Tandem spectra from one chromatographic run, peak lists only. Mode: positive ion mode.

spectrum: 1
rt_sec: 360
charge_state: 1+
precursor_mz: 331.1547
299.102 (rel. int. 100.0)
285.149 (rel. int. 72.9)
225.128 (rel. int. 55.5)
211.112 (rel. int. 49.8)
271.134 (rel. int. 49.1)
119.086 (rel. int. 46.1)
171.116 (rel. int. 44.8)
313.145 (rel. int. 43.1)
285.113 (rel. int. 42.7)
157.101 (rel. int. 41.5)
197.096 (rel. int. 41.5)
197.133 (rel. int. 41.3)
253.125 (rel. int. 38.3)
109.065 (rel. int. 38.2)

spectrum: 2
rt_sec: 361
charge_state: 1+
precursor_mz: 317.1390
317.143 (rel. int. 100.0)
271.133 (rel. int. 50.0)
211.112 (rel. int. 47.5)
257.120 (rel. int. 40.2)
285.121 (rel. int. 39.3)
229.120 (rel. int. 39.1)
157.101 (rel. int. 30.5)
183.117 (rel. int. 30.3)
243.135 (rel. int. 29.9)
215.106 (rel. int. 28.7)
119.086 (rel. int. 28.2)
169.101 (rel. int. 26.8)
201.090 (rel. int. 26.8)
83.050 (rel. int. 25.7)

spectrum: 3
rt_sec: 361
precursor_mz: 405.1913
405.196 (rel. int. 100.0)
387.144 (rel. int. 61.2)
173.132 (rel. int. 54.3)
119.086 (rel. int. 53.2)
327.124 (rel. int. 52.2)
345.135 (rel. int. 51.1)
299.128 (rel. int. 49.2)
107.086 (rel. int. 47.9)
109.065 (rel. int. 46.6)
373.134 (rel. int. 45.9)
135.081 (rel. int. 44.7)
313.143 (rel. int. 44.4)
105.070 (rel. int. 43.9)
281.117 (rel. int. 42.7)

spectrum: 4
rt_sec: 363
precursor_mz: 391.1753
373.167 (rel. int. 100.0)
327.157 (rel. int. 86.6)
109.065 (rel. int. 85.5)
149.024 (rel. int. 83.2)
285.148 (rel. int. 82.4)
95.050 (rel. int. 81.1)
271.097 (rel. int. 77.7)
313.144 (rel. int. 74.8)
241.123 (rel. int. 73.7)
171.117 (rel. int. 66.2)
313.108 (rel. int. 65.5)
331.157 (rel. int. 62.4)
81.071 (rel. int. 62.1)
211.112 (rel. int. 61.8)

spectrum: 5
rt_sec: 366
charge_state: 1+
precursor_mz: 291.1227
231.100 (rel. int. 100.0)
119.086 (rel. int. 96.2)
185.096 (rel. int. 86.0)
245.116 (rel. int. 85.8)
203.106 (rel. int. 75.4)
171.117 (rel. int. 70.0)
157.101 (rel. int. 69.5)
217.122 (rel. int. 65.3)
189.091 (rel. int. 64.0)
273.149 (rel. int. 60.7)
161.096 (rel. int. 60.1)
231.136 (rel. int. 59.1)
70.066 (rel. int. 58.9)
273.114 (rel. int. 58.2)

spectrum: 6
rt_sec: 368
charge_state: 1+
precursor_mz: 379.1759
379.180 (rel. int. 100.0)
273.114 (rel. int. 71.4)
158.060 (rel. int. 71.3)
301.145 (rel. int. 67.7)
227.107 (rel. int. 61.7)
361.168 (rel. int. 58.8)
241.122 (rel. int. 58.1)
231.101 (rel. int. 56.2)
213.092 (rel. int. 55.9)
301.109 (rel. int. 54.9)
245.116 (rel. int. 54.9)
229.122 (rel. int. 54.9)
315.160 (rel. int. 54.5)
361.124 (rel. int. 54.5)

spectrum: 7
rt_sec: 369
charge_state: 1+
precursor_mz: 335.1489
317.140 (rel. int. 100.0)
215.107 (rel. int. 85.7)
229.122 (rel. int. 78.7)
289.144 (rel. int. 77.0)
271.133 (rel. int. 71.6)
257.116 (rel. int. 65.8)
187.112 (rel. int. 65.6)
173.096 (rel. int. 61.9)
119.086 (rel. int. 60.7)
303.130 (rel. int. 56.1)
243.137 (rel. int. 54.4)
201.091 (rel. int. 53.9)
159.117 (rel. int. 53.7)
275.130 (rel. int. 52.2)

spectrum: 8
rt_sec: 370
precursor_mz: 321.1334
321.138 (rel. int. 100.0)
215.107 (rel. int. 48.3)
201.091 (rel. int. 45.4)
229.122 (rel. int. 40.8)
303.160 (rel. int. 39.6)
173.096 (rel. int. 39.2)
159.080 (rel. int. 36.8)
187.112 (rel. int. 36.5)
275.128 (rel. int. 36.1)
159.117 (rel. int. 35.1)
145.101 (rel. int. 33.4)
303.125 (rel. int. 32.5)
261.111 (rel. int. 32.4)
109.065 (rel. int. 31.1)

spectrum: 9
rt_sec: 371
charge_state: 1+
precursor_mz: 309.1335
258.112 (rel. int. 100.0)
203.107 (rel. int. 87.4)
231.101 (rel. int. 85.0)
189.091 (rel. int. 81.7)
309.136 (rel. int. 75.0)
291.124 (rel. int. 67.0)
119.086 (rel. int. 62.8)
217.121 (rel. int. 61.3)
249.109 (rel. int. 60.2)
150.091 (rel. int. 58.5)
263.127 (rel. int. 56.6)
217.085 (rel. int. 56.3)
278.139 (rel. int. 55.3)
161.096 (rel. int. 53.4)

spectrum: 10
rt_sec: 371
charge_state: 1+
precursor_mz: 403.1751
109.065 (rel. int. 100.0)
297.149 (rel. int. 89.7)
385.172 (rel. int. 87.9)
173.096 (rel. int. 85.0)
81.071 (rel. int. 82.1)
201.091 (rel. int. 81.6)
95.050 (rel. int. 81.4)
357.169 (rel. int. 79.9)
119.086 (rel. int. 79.1)
135.080 (rel. int. 77.5)
203.107 (rel. int. 76.7)
325.142 (rel. int. 75.0)
95.086 (rel. int. 73.9)
211.112 (rel. int. 73.4)

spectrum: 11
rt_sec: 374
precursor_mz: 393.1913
315.123 (rel. int. 100.0)
227.107 (rel. int. 87.9)
241.122 (rel. int. 86.9)
287.128 (rel. int. 82.9)
269.117 (rel. int. 82.6)
375.142 (rel. int. 79.0)
393.197 (rel. int. 74.3)
255.101 (rel. int. 74.0)
361.131 (rel. int. 73.9)
329.140 (rel. int. 72.2)
333.135 (rel. int. 71.5)
199.112 (rel. int. 69.7)
273.112 (rel. int. 69.7)
157.101 (rel. int. 67.8)

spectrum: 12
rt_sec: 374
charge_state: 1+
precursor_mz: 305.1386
305.142 (rel. int. 100.0)
245.115 (rel. int. 60.2)
259.133 (rel. int. 55.1)
199.112 (rel. int. 54.3)
287.129 (rel. int. 49.1)
157.101 (rel. int. 48.3)
185.096 (rel. int. 42.0)
217.121 (rel. int. 41.6)
171.117 (rel. int. 39.0)
227.107 (rel. int. 37.7)
145.101 (rel. int. 37.6)
287.165 (rel. int. 34.9)
173.096 (rel. int. 34.6)
231.099 (rel. int. 34.1)

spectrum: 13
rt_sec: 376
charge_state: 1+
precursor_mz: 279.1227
279.125 (rel. int. 100.0)
219.100 (rel. int. 72.7)
173.096 (rel. int. 68.8)
159.080 (rel. int. 59.0)
233.116 (rel. int. 58.1)
191.106 (rel. int. 50.6)
149.023 (rel. int. 50.3)
201.090 (rel. int. 48.3)
187.112 (rel. int. 43.3)
145.101 (rel. int. 43.0)
177.091 (rel. int. 43.0)
205.084 (rel. int. 42.7)
261.110 (rel. int. 39.7)
159.117 (rel. int. 38.9)

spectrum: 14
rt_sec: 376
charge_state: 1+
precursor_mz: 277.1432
217.085 (rel. int. 100.0)
231.138 (rel. int. 88.4)
189.091 (rel. int. 85.5)
217.121 (rel. int. 83.9)
259.134 (rel. int. 78.2)
143.086 (rel. int. 71.6)
157.101 (rel. int. 70.6)
171.117 (rel. int. 70.2)
145.101 (rel. int. 62.8)
161.096 (rel. int. 60.3)
175.076 (rel. int. 59.3)
231.101 (rel. int. 59.0)
214.122 (rel. int. 58.8)
203.106 (rel. int. 58.1)

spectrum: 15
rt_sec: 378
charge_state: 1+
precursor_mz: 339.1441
261.112 (rel. int. 100.0)
173.096 (rel. int. 95.7)
339.147 (rel. int. 87.1)
308.113 (rel. int. 84.6)
219.101 (rel. int. 83.9)
321.133 (rel. int. 83.3)
121.065 (rel. int. 75.7)
233.117 (rel. int. 75.5)
201.091 (rel. int. 71.4)
93.070 (rel. int. 70.3)
159.080 (rel. int. 65.7)
191.107 (rel. int. 63.3)
177.090 (rel. int. 63.2)
215.107 (rel. int. 62.4)

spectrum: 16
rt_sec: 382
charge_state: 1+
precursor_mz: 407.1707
407.173 (rel. int. 100.0)
86.097 (rel. int. 97.0)
329.138 (rel. int. 78.6)
120.081 (rel. int. 69.2)
241.123 (rel. int. 57.4)
227.108 (rel. int. 54.2)
347.147 (rel. int. 53.9)
375.148 (rel. int. 52.4)
269.117 (rel. int. 52.1)
343.154 (rel. int. 52.0)
119.086 (rel. int. 51.5)
94.066 (rel. int. 50.2)
389.161 (rel. int. 50.0)
83.050 (rel. int. 49.6)

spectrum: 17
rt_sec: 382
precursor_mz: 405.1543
405.157 (rel. int. 100.0)
86.097 (rel. int. 87.6)
299.128 (rel. int. 68.5)
327.121 (rel. int. 66.3)
83.050 (rel. int. 64.1)
107.086 (rel. int. 62.7)
285.112 (rel. int. 61.9)
95.050 (rel. int. 61.0)
281.117 (rel. int. 61.0)
387.189 (rel. int. 59.1)
120.081 (rel. int. 58.5)
387.137 (rel. int. 58.5)
313.144 (rel. int. 58.4)
157.100 (rel. int. 58.3)

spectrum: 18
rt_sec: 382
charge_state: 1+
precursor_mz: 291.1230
291.127 (rel. int. 100.0)
91.055 (rel. int. 78.2)
245.116 (rel. int. 65.1)
231.100 (rel. int. 64.1)
157.101 (rel. int. 62.0)
185.096 (rel. int. 54.9)
203.106 (rel. int. 54.8)
217.122 (rel. int. 50.3)
273.149 (rel. int. 49.5)
171.117 (rel. int. 47.1)
119.086 (rel. int. 44.0)
189.091 (rel. int. 43.1)
145.101 (rel. int. 42.9)
231.136 (rel. int. 42.4)

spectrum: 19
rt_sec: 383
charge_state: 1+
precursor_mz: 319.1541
319.158 (rel. int. 100.0)
301.145 (rel. int. 55.8)
273.149 (rel. int. 52.6)
171.117 (rel. int. 49.5)
259.135 (rel. int. 44.5)
213.127 (rel. int. 42.1)
157.101 (rel. int. 39.6)
255.139 (rel. int. 38.3)
199.112 (rel. int. 37.5)
185.096 (rel. int. 36.8)
273.114 (rel. int. 36.7)
245.116 (rel. int. 36.7)
213.091 (rel. int. 36.5)
259.099 (rel. int. 33.7)

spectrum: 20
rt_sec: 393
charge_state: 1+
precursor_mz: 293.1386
293.141 (rel. int. 100.0)
173.096 (rel. int. 63.9)
233.116 (rel. int. 61.0)
247.132 (rel. int. 58.9)
215.106 (rel. int. 56.3)
187.112 (rel. int. 55.0)
145.101 (rel. int. 49.0)
275.129 (rel. int. 48.0)
159.081 (rel. int. 46.0)
119.086 (rel. int. 40.4)
201.091 (rel. int. 38.4)
205.122 (rel. int. 37.8)
229.122 (rel. int. 36.0)
159.117 (rel. int. 35.4)

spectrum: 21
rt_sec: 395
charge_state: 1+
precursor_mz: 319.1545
319.157 (rel. int. 100.0)
301.144 (rel. int. 52.7)
273.149 (rel. int. 48.6)
171.117 (rel. int. 43.5)
259.134 (rel. int. 41.4)
213.127 (rel. int. 40.0)
255.138 (rel. int. 38.9)
157.101 (rel. int. 35.7)
199.112 (rel. int. 34.7)
241.122 (rel. int. 33.2)
231.138 (rel. int. 33.0)
185.096 (rel. int. 31.2)
145.101 (rel. int. 29.5)
213.091 (rel. int. 29.0)

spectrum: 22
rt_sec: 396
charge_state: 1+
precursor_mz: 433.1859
433.191 (rel. int. 100.0)
173.096 (rel. int. 63.0)
119.086 (rel. int. 55.3)
415.178 (rel. int. 54.5)
187.112 (rel. int. 52.5)
81.071 (rel. int. 52.2)
83.050 (rel. int. 51.6)
107.086 (rel. int. 50.8)
216.175 (rel. int. 50.1)
355.153 (rel. int. 47.8)
109.065 (rel. int. 47.7)
133.101 (rel. int. 47.6)
93.071 (rel. int. 46.5)
105.070 (rel. int. 46.4)

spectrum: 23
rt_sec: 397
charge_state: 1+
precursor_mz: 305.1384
305.142 (rel. int. 100.0)
245.116 (rel. int. 64.3)
259.132 (rel. int. 55.7)
199.112 (rel. int. 54.4)
157.101 (rel. int. 52.2)
185.096 (rel. int. 46.9)
171.117 (rel. int. 41.0)
287.130 (rel. int. 40.5)
217.122 (rel. int. 38.9)
287.165 (rel. int. 38.8)
119.086 (rel. int. 37.9)
227.107 (rel. int. 35.5)
145.101 (rel. int. 34.2)
182.118 (rel. int. 33.6)

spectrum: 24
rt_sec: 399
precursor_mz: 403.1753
119.086 (rel. int. 100.0)
385.168 (rel. int. 94.0)
343.155 (rel. int. 86.1)
109.065 (rel. int. 85.5)
93.071 (rel. int. 84.7)
135.081 (rel. int. 82.2)
325.144 (rel. int. 78.0)
357.170 (rel. int. 77.5)
95.086 (rel. int. 77.2)
121.065 (rel. int. 76.0)
149.060 (rel. int. 73.8)
145.101 (rel. int. 73.6)
189.092 (rel. int. 73.5)
269.153 (rel. int. 73.3)

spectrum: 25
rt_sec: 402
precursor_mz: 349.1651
349.168 (rel. int. 100.0)
331.158 (rel. int. 83.8)
303.160 (rel. int. 66.8)
317.100 (rel. int. 66.2)
243.137 (rel. int. 57.7)
229.121 (rel. int. 52.2)
243.100 (rel. int. 49.8)
285.150 (rel. int. 49.6)
271.135 (rel. int. 48.9)
187.112 (rel. int. 47.9)
289.142 (rel. int. 46.9)
211.112 (rel. int. 46.0)
215.107 (rel. int. 45.4)
289.108 (rel. int. 41.5)

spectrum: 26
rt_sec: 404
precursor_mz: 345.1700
345.175 (rel. int. 100.0)
299.165 (rel. int. 33.7)
285.146 (rel. int. 32.3)
327.160 (rel. int. 31.3)
211.112 (rel. int. 29.3)
107.086 (rel. int. 29.0)
285.118 (rel. int. 29.0)
225.128 (rel. int. 28.9)
119.086 (rel. int. 25.8)
158.117 (rel. int. 25.8)
81.071 (rel. int. 25.7)
299.130 (rel. int. 25.7)
93.070 (rel. int. 24.4)
135.081 (rel. int. 23.9)

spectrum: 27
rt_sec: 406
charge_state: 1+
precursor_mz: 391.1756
391.179 (rel. int. 100.0)
149.023 (rel. int. 64.1)
313.143 (rel. int. 54.3)
373.165 (rel. int. 44.7)
299.129 (rel. int. 40.6)
271.132 (rel. int. 39.2)
121.065 (rel. int. 39.0)
119.086 (rel. int. 38.5)
285.144 (rel. int. 36.2)
211.112 (rel. int. 36.0)
267.139 (rel. int. 35.5)
109.065 (rel. int. 35.3)
285.117 (rel. int. 34.0)
81.070 (rel. int. 32.0)

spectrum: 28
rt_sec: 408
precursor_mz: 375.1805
119.086 (rel. int. 100.0)
357.170 (rel. int. 95.6)
283.133 (rel. int. 90.6)
255.139 (rel. int. 90.3)
297.147 (rel. int. 86.6)
315.125 (rel. int. 84.8)
315.157 (rel. int. 84.7)
329.176 (rel. int. 82.5)
269.117 (rel. int. 80.1)
297.116 (rel. int. 80.0)
329.138 (rel. int. 79.9)
83.050 (rel. int. 79.8)
107.086 (rel. int. 78.9)
227.106 (rel. int. 78.4)

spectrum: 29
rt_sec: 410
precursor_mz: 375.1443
375.140 (rel. int. 100.0)
269.153 (rel. int. 54.9)
241.122 (rel. int. 54.6)
357.169 (rel. int. 51.8)
311.164 (rel. int. 51.2)
227.107 (rel. int. 50.5)
283.133 (rel. int. 49.6)
329.171 (rel. int. 49.6)
119.086 (rel. int. 49.4)
315.124 (rel. int. 47.8)
255.140 (rel. int. 47.4)
329.138 (rel. int. 46.7)
81.071 (rel. int. 44.8)
95.086 (rel. int. 44.7)

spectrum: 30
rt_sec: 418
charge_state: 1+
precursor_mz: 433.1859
433.185 (rel. int. 100.0)
107.086 (rel. int. 66.4)
216.175 (rel. int. 65.2)
95.050 (rel. int. 58.8)
119.086 (rel. int. 55.4)
109.065 (rel. int. 52.0)
83.050 (rel. int. 51.7)
415.174 (rel. int. 50.8)
143.118 (rel. int. 50.5)
327.159 (rel. int. 50.2)
121.065 (rel. int. 46.9)
355.153 (rel. int. 46.7)
81.071 (rel. int. 46.0)
112.113 (rel. int. 45.0)

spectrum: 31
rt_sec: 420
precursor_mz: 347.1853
347.184 (rel. int. 100.0)
301.144 (rel. int. 46.1)
287.129 (rel. int. 45.8)
227.106 (rel. int. 44.7)
241.122 (rel. int. 42.4)
329.174 (rel. int. 40.7)
171.117 (rel. int. 37.3)
329.145 (rel. int. 36.2)
199.111 (rel. int. 35.2)
157.101 (rel. int. 33.3)
213.128 (rel. int. 32.9)
145.101 (rel. int. 32.0)
107.086 (rel. int. 31.0)
185.096 (rel. int. 31.0)

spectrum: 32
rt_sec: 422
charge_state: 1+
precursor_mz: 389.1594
389.158 (rel. int. 100.0)
107.086 (rel. int. 42.8)
119.086 (rel. int. 41.4)
329.140 (rel. int. 40.8)
283.133 (rel. int. 38.0)
343.153 (rel. int. 37.9)
93.071 (rel. int. 36.7)
269.118 (rel. int. 36.6)
371.191 (rel. int. 35.5)
227.106 (rel. int. 35.0)
371.144 (rel. int. 34.9)
109.065 (rel. int. 34.2)
311.128 (rel. int. 31.6)
173.096 (rel. int. 31.6)

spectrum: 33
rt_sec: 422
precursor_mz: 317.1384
317.141 (rel. int. 100.0)
99.045 (rel. int. 67.8)
271.134 (rel. int. 49.1)
229.121 (rel. int. 40.9)
271.170 (rel. int. 40.9)
285.121 (rel. int. 40.6)
257.120 (rel. int. 40.3)
211.112 (rel. int. 39.7)
257.154 (rel. int. 39.3)
243.137 (rel. int. 37.9)
183.117 (rel. int. 35.6)
299.165 (rel. int. 35.5)
107.086 (rel. int. 35.3)
299.130 (rel. int. 34.4)

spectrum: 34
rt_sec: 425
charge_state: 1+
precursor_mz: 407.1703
407.168 (rel. int. 100.0)
301.143 (rel. int. 51.9)
329.139 (rel. int. 46.7)
283.133 (rel. int. 44.9)
347.150 (rel. int. 42.1)
109.065 (rel. int. 39.7)
255.139 (rel. int. 37.4)
107.086 (rel. int. 36.2)
83.050 (rel. int. 36.1)
121.102 (rel. int. 34.6)
227.107 (rel. int. 34.4)
253.123 (rel. int. 34.3)
157.101 (rel. int. 34.1)
389.160 (rel. int. 33.7)

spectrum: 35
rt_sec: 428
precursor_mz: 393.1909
287.128 (rel. int. 100.0)
227.107 (rel. int. 87.1)
315.122 (rel. int. 86.2)
315.159 (rel. int. 82.6)
241.122 (rel. int. 77.4)
273.112 (rel. int. 74.1)
375.185 (rel. int. 72.6)
107.086 (rel. int. 71.2)
109.065 (rel. int. 70.5)
255.101 (rel. int. 70.3)
301.144 (rel. int. 69.5)
269.118 (rel. int. 69.4)
361.126 (rel. int. 69.1)
173.096 (rel. int. 67.9)

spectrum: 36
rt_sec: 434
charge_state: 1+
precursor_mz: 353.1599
275.128 (rel. int. 100.0)
353.164 (rel. int. 75.1)
335.149 (rel. int. 74.9)
215.107 (rel. int. 73.6)
229.122 (rel. int. 67.7)
145.101 (rel. int. 64.6)
261.111 (rel. int. 61.4)
187.111 (rel. int. 61.2)
119.086 (rel. int. 60.3)
201.091 (rel. int. 58.4)
303.123 (rel. int. 57.3)
173.096 (rel. int. 57.0)
123.081 (rel. int. 55.9)
233.116 (rel. int. 55.9)

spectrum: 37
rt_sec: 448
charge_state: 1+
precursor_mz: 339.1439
219.101 (rel. int. 100.0)
173.096 (rel. int. 98.5)
261.112 (rel. int. 92.0)
279.122 (rel. int. 79.0)
233.116 (rel. int. 78.4)
201.091 (rel. int. 76.2)
159.080 (rel. int. 74.6)
215.107 (rel. int. 74.0)
339.143 (rel. int. 72.7)
107.086 (rel. int. 72.4)
187.112 (rel. int. 67.2)
177.091 (rel. int. 65.6)
123.081 (rel. int. 64.9)
145.101 (rel. int. 64.5)

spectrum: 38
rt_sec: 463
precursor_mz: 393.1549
227.106 (rel. int. 100.0)
315.159 (rel. int. 95.6)
287.128 (rel. int. 81.2)
241.123 (rel. int. 77.6)
109.065 (rel. int. 73.0)
119.086 (rel. int. 73.0)
283.134 (rel. int. 72.0)
157.101 (rel. int. 71.3)
315.122 (rel. int. 69.7)
347.149 (rel. int. 65.6)
375.184 (rel. int. 65.3)
241.086 (rel. int. 65.0)
287.165 (rel. int. 64.9)
333.171 (rel. int. 62.9)

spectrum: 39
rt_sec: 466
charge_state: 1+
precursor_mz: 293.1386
293.139 (rel. int. 100.0)
233.117 (rel. int. 77.1)
173.096 (rel. int. 72.6)
187.112 (rel. int. 58.3)
215.107 (rel. int. 56.2)
145.101 (rel. int. 55.7)
159.117 (rel. int. 51.2)
205.122 (rel. int. 47.9)
275.128 (rel. int. 45.8)
126.022 (rel. int. 45.1)
95.086 (rel. int. 44.2)
247.132 (rel. int. 44.2)
123.081 (rel. int. 42.8)
119.086 (rel. int. 41.9)

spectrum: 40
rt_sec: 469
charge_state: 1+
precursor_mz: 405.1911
137.046 (rel. int. 100.0)
136.062 (rel. int. 65.3)
327.160 (rel. int. 46.2)
95.086 (rel. int. 42.9)
133.101 (rel. int. 40.4)
345.171 (rel. int. 38.5)
387.181 (rel. int. 37.1)
107.086 (rel. int. 36.6)
121.101 (rel. int. 35.9)
119.086 (rel. int. 35.6)
281.155 (rel. int. 34.8)
81.071 (rel. int. 34.4)
313.144 (rel. int. 34.2)
173.096 (rel. int. 32.6)

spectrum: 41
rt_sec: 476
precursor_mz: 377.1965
317.139 (rel. int. 100.0)
271.134 (rel. int. 99.1)
299.128 (rel. int. 95.4)
257.117 (rel. int. 93.0)
299.165 (rel. int. 85.2)
331.154 (rel. int. 77.5)
359.186 (rel. int. 77.4)
285.149 (rel. int. 77.3)
81.071 (rel. int. 72.6)
215.107 (rel. int. 72.4)
229.123 (rel. int. 70.7)
123.081 (rel. int. 69.1)
345.135 (rel. int. 68.7)
211.112 (rel. int. 68.0)

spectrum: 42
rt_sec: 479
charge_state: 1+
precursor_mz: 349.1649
349.165 (rel. int. 100.0)
271.133 (rel. int. 55.1)
289.144 (rel. int. 51.8)
229.122 (rel. int. 50.2)
331.154 (rel. int. 43.1)
243.138 (rel. int. 42.5)
81.071 (rel. int. 39.8)
119.086 (rel. int. 38.2)
303.159 (rel. int. 35.3)
157.101 (rel. int. 34.5)
201.091 (rel. int. 32.1)
93.071 (rel. int. 31.8)
171.117 (rel. int. 31.8)
123.081 (rel. int. 30.9)

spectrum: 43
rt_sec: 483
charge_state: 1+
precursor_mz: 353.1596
173.096 (rel. int. 100.0)
219.101 (rel. int. 83.3)
275.128 (rel. int. 72.7)
233.116 (rel. int. 71.9)
215.106 (rel. int. 69.2)
353.158 (rel. int. 64.6)
261.111 (rel. int. 56.3)
205.122 (rel. int. 54.1)
81.071 (rel. int. 52.5)
107.086 (rel. int. 52.4)
201.091 (rel. int. 52.4)
145.101 (rel. int. 51.8)
123.081 (rel. int. 51.7)
149.096 (rel. int. 50.5)

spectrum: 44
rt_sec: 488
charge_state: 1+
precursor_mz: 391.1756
391.174 (rel. int. 100.0)
149.023 (rel. int. 87.8)
313.145 (rel. int. 75.7)
299.129 (rel. int. 58.5)
225.127 (rel. int. 53.2)
373.162 (rel. int. 52.8)
285.149 (rel. int. 51.0)
271.134 (rel. int. 50.9)
345.171 (rel. int. 50.6)
253.123 (rel. int. 49.6)
331.156 (rel. int. 47.4)
243.137 (rel. int. 44.2)
95.086 (rel. int. 42.0)
211.112 (rel. int. 41.9)

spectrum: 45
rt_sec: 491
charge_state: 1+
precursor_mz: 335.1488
335.150 (rel. int. 100.0)
275.128 (rel. int. 83.1)
229.122 (rel. int. 70.9)
215.107 (rel. int. 67.5)
317.175 (rel. int. 65.5)
289.144 (rel. int. 57.9)
257.118 (rel. int. 57.3)
317.139 (rel. int. 52.3)
243.101 (rel. int. 47.1)
173.096 (rel. int. 46.7)
275.163 (rel. int. 44.0)
95.086 (rel. int. 43.0)
303.124 (rel. int. 42.6)
91.055 (rel. int. 42.4)

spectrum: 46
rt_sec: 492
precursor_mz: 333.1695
333.170 (rel. int. 100.0)
315.159 (rel. int. 46.3)
273.149 (rel. int. 44.1)
287.164 (rel. int. 43.5)
213.127 (rel. int. 34.5)
157.101 (rel. int. 34.3)
88.076 (rel. int. 32.8)
227.107 (rel. int. 32.8)
273.112 (rel. int. 31.9)
199.112 (rel. int. 31.2)
213.091 (rel. int. 31.1)
255.139 (rel. int. 31.0)
171.117 (rel. int. 30.0)
227.143 (rel. int. 29.9)

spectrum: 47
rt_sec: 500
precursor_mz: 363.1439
363.142 (rel. int. 100.0)
345.170 (rel. int. 98.6)
285.149 (rel. int. 96.4)
303.159 (rel. int. 87.5)
215.107 (rel. int. 84.1)
317.175 (rel. int. 81.5)
299.164 (rel. int. 73.7)
243.102 (rel. int. 72.9)
303.123 (rel. int. 72.3)
271.133 (rel. int. 71.5)
107.086 (rel. int. 70.6)
229.122 (rel. int. 69.6)
145.101 (rel. int. 69.4)
257.153 (rel. int. 69.4)

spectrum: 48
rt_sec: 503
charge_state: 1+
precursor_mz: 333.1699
333.170 (rel. int. 100.0)
88.076 (rel. int. 71.2)
70.066 (rel. int. 47.9)
270.279 (rel. int. 47.2)
315.159 (rel. int. 46.4)
287.164 (rel. int. 40.9)
273.148 (rel. int. 38.2)
255.138 (rel. int. 36.5)
157.101 (rel. int. 36.1)
213.092 (rel. int. 29.4)
185.132 (rel. int. 29.2)
227.106 (rel. int. 28.6)
273.116 (rel. int. 28.1)
227.143 (rel. int. 28.0)

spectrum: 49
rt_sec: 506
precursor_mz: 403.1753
403.171 (rel. int. 100.0)
119.086 (rel. int. 47.3)
121.101 (rel. int. 42.9)
201.046 (rel. int. 40.2)
93.070 (rel. int. 37.8)
283.133 (rel. int. 36.0)
133.101 (rel. int. 36.0)
105.070 (rel. int. 35.9)
81.071 (rel. int. 35.6)
325.144 (rel. int. 32.7)
135.080 (rel. int. 32.6)
83.050 (rel. int. 31.6)
113.060 (rel. int. 31.5)
95.086 (rel. int. 31.1)

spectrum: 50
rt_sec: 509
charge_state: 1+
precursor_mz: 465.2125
95.086 (rel. int. 100.0)
93.070 (rel. int. 94.5)
107.086 (rel. int. 81.6)
121.101 (rel. int. 75.0)
109.065 (rel. int. 73.0)
123.081 (rel. int. 70.8)
95.050 (rel. int. 67.2)
119.086 (rel. int. 65.0)
135.080 (rel. int. 63.6)
105.070 (rel. int. 62.1)
81.071 (rel. int. 59.8)
133.101 (rel. int. 59.0)
173.096 (rel. int. 56.4)
145.101 (rel. int. 56.2)

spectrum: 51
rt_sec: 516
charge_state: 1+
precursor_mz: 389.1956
389.201 (rel. int. 100.0)
311.163 (rel. int. 44.9)
121.102 (rel. int. 44.0)
95.086 (rel. int. 40.6)
269.154 (rel. int. 40.5)
107.086 (rel. int. 39.9)
283.133 (rel. int. 39.3)
123.081 (rel. int. 39.2)
119.086 (rel. int. 38.5)
93.071 (rel. int. 36.9)
371.185 (rel. int. 36.9)
159.117 (rel. int. 36.4)
133.101 (rel. int. 36.1)
109.065 (rel. int. 35.4)

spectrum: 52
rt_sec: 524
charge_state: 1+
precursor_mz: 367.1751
288.290 (rel. int. 100.0)
289.144 (rel. int. 87.2)
123.081 (rel. int. 82.6)
215.107 (rel. int. 75.6)
119.086 (rel. int. 73.1)
107.086 (rel. int. 71.5)
95.086 (rel. int. 66.2)
367.179 (rel. int. 63.0)
109.065 (rel. int. 62.4)
133.101 (rel. int. 61.3)
275.128 (rel. int. 60.5)
229.123 (rel. int. 60.1)
187.112 (rel. int. 59.4)
109.102 (rel. int. 59.1)

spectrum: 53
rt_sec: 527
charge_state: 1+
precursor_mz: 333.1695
333.170 (rel. int. 100.0)
270.279 (rel. int. 70.0)
273.149 (rel. int. 51.2)
287.165 (rel. int. 44.1)
315.159 (rel. int. 43.2)
171.117 (rel. int. 35.3)
255.138 (rel. int. 35.3)
227.143 (rel. int. 34.8)
185.132 (rel. int. 33.7)
199.112 (rel. int. 33.2)
81.071 (rel. int. 32.3)
213.127 (rel. int. 32.3)
93.070 (rel. int. 29.6)
133.101 (rel. int. 29.4)

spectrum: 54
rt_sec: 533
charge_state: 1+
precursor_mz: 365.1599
365.155 (rel. int. 100.0)
287.128 (rel. int. 83.3)
199.112 (rel. int. 72.2)
347.185 (rel. int. 71.2)
95.086 (rel. int. 69.4)
123.081 (rel. int. 66.8)
245.116 (rel. int. 66.7)
287.164 (rel. int. 66.7)
107.086 (rel. int. 61.9)
305.139 (rel. int. 60.9)
227.107 (rel. int. 60.2)
157.102 (rel. int. 58.3)
83.050 (rel. int. 55.2)
159.117 (rel. int. 55.2)

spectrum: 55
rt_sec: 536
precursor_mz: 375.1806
375.178 (rel. int. 100.0)
297.148 (rel. int. 54.3)
357.169 (rel. int. 53.9)
119.086 (rel. int. 47.6)
133.101 (rel. int. 47.3)
93.070 (rel. int. 46.8)
329.175 (rel. int. 44.4)
145.101 (rel. int. 44.2)
315.159 (rel. int. 42.8)
81.071 (rel. int. 42.0)
107.086 (rel. int. 41.8)
95.086 (rel. int. 41.2)
157.101 (rel. int. 40.7)
109.065 (rel. int. 39.0)

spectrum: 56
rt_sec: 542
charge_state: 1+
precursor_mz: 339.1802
307.154 (rel. int. 100.0)
261.149 (rel. int. 81.2)
233.080 (rel. int. 79.4)
289.144 (rel. int. 73.9)
123.081 (rel. int. 73.1)
109.065 (rel. int. 72.4)
95.086 (rel. int. 72.1)
107.086 (rel. int. 71.8)
177.091 (rel. int. 69.7)
149.096 (rel. int. 67.7)
83.050 (rel. int. 67.2)
81.071 (rel. int. 66.5)
201.091 (rel. int. 64.5)
219.138 (rel. int. 63.7)

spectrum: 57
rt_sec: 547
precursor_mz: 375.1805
375.179 (rel. int. 100.0)
297.148 (rel. int. 60.8)
107.086 (rel. int. 59.3)
315.159 (rel. int. 49.1)
121.101 (rel. int. 47.6)
133.101 (rel. int. 47.0)
95.086 (rel. int. 44.3)
93.071 (rel. int. 43.7)
119.086 (rel. int. 42.3)
145.101 (rel. int. 40.3)
81.071 (rel. int. 39.5)
123.081 (rel. int. 39.0)
241.123 (rel. int. 38.2)
135.080 (rel. int. 38.0)

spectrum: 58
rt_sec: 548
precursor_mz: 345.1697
345.170 (rel. int. 100.0)
285.149 (rel. int. 50.4)
81.071 (rel. int. 40.0)
327.159 (rel. int. 39.9)
95.086 (rel. int. 38.4)
107.086 (rel. int. 36.7)
239.143 (rel. int. 35.6)
185.096 (rel. int. 35.2)
225.128 (rel. int. 34.0)
299.165 (rel. int. 33.3)
313.143 (rel. int. 31.1)
93.071 (rel. int. 31.0)
119.086 (rel. int. 30.6)
109.101 (rel. int. 30.5)

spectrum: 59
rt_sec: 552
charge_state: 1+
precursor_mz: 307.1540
307.153 (rel. int. 100.0)
247.132 (rel. int. 51.7)
187.112 (rel. int. 49.7)
229.122 (rel. int. 44.6)
275.164 (rel. int. 41.1)
215.107 (rel. int. 40.5)
81.071 (rel. int. 40.4)
95.086 (rel. int. 40.0)
119.086 (rel. int. 39.5)
173.096 (rel. int. 38.5)
123.081 (rel. int. 38.0)
145.101 (rel. int. 37.5)
107.086 (rel. int. 36.9)
289.179 (rel. int. 36.8)

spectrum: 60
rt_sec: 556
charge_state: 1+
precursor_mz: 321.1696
321.169 (rel. int. 100.0)
107.086 (rel. int. 34.0)
261.148 (rel. int. 30.5)
289.180 (rel. int. 30.2)
69.071 (rel. int. 24.1)
187.112 (rel. int. 23.8)
159.117 (rel. int. 23.0)
201.127 (rel. int. 22.8)
243.138 (rel. int. 22.8)
119.086 (rel. int. 22.6)
289.144 (rel. int. 21.3)
173.096 (rel. int. 20.9)
201.091 (rel. int. 20.8)
215.107 (rel. int. 20.7)

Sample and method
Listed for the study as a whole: Synechococcus, environmental samples
Acquired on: Q Exactive
Method: Pos mode, MS2
Dataset: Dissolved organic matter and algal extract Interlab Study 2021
